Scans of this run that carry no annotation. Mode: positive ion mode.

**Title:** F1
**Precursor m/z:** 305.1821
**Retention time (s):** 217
mass,Relative intensity
101.058,137
111.043,402
112.045,69
129.053,917
130.055,61
147.064,205
183.100,66
197.114,181
201.111,176
202.111,52
215.126,1000
216.129,207
233.139,83
287.182,348
288.186,56

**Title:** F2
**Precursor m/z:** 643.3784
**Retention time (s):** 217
mass,Relative intensity
102.064,170
115.073,246
133.084,429
175.098,152
177.107,170
219.062,104
305.066,104
309.184,104
327.177,1000
328.180,125
337.198,132
339.148,142
365.135,159
392.982,100
399.115,107
591.142,118
634.881,187
637.373,128

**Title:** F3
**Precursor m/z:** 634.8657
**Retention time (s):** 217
mass,Relative intensity
133.083,156
177.110,70
188.102,52
215.142,52
243.152,60
291.151,114
309.279,73
319.146,77
327.175,1000
328.178,328
337.103,218
338.110,89
432.328,50
481.157,54
626.372,137
626.881,73
628.684,56
633.337,114

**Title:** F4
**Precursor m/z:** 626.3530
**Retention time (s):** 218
mass,Relative intensity
148.052,311
190.064,300
212.132,300
221.141,522
265.160,400
277.094,322
283.083,311
313.157,333
322.198,300
327.171,1000
337.101,411
365.136,544
397.241,333
399.198,322
427.093,456
516.309,567
576.748,300
599.363,300

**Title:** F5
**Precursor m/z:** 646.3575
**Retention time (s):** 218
mass,Relative intensity
102.066,409
133.084,899
134.089,258
146.092,371
149.057,528
177.108,251
221.139,327
265.161,453
305.166,346
309.188,377
337.103,1000
365.134,277
516.309,333
538.828,251
637.866,308
643.403,654
643.905,874
644.415,434

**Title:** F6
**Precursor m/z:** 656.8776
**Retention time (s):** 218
mass,Relative intensity
102.065,304
124.081,215
131.068,198
133.084,1000
177.113,578
243.159,181
295.687,190
309.188,181
313.158,451
317.705,177
327.183,194
353.209,215
383.743,198
515.823,198
648.381,397
648.885,236
653.876,241
655.345,367

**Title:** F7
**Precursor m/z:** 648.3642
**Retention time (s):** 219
mass,Relative intensity
102.067,84
133.083,302
177.108,89
199.125,133
221.139,62
222.139,60
305.168,57
337.103,1000
338.106,149
365.135,62
397.241,90
419.256,56
472.283,56
574.356,63
604.865,77
626.391,89
645.876,108
646.356,56

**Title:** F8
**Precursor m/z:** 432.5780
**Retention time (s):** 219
mass,Relative intensity
102.065,91
111.072,179
124.080,133
133.084,428
134.089,106
146.092,123
155.096,247
163.070,89
177.110,1000
199.124,383
221.136,620
222.139,125
233.073,160
243.149,374
265.164,160
309.188,141
371.229,100
398.244,96

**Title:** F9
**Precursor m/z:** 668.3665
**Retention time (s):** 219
mass,Relative intensity
102.062,57
133.083,191
144.075,101
145.066,60
147.046,154
177.036,46
177.109,107
191.070,56
221.067,55
221.137,85
365.133,98
656.904,130
657.405,63
657.911,56
659.881,64
665.417,1000
665.919,678
666.420,382

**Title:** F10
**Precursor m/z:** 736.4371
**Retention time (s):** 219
mass,Relative intensity
126.067,132
129.088,172
133.084,211
173.118,299
177.108,392
205.102,132
337.107,176
353.208,265
399.228,132
442.114,152
512.690,137
525.304,137
600.089,147
719.442,1000
720.445,382
721.442,157
733.935,162
734.178,142

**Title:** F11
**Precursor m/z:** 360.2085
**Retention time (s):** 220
mass,Relative intensity
105.032,324
106.035,65
133.084,91
155.100,44
163.074,1000
164.076,136
199.121,79
221.136,81
343.150,182
345.224,44

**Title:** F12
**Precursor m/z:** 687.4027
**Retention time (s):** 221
mass,Relative intensity
102.066,433
111.072,394
124.081,461
133.085,932
144.077,471
175.095,519
177.111,1000
179.094,308
221.141,365
333.131,452
334.139,500
391.203,337
411.224,385
678.919,798
679.418,413
679.920,337
681.395,606
685.834,346

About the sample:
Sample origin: Homo sapiens
Mass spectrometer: maXis
Material: skin swab
Title: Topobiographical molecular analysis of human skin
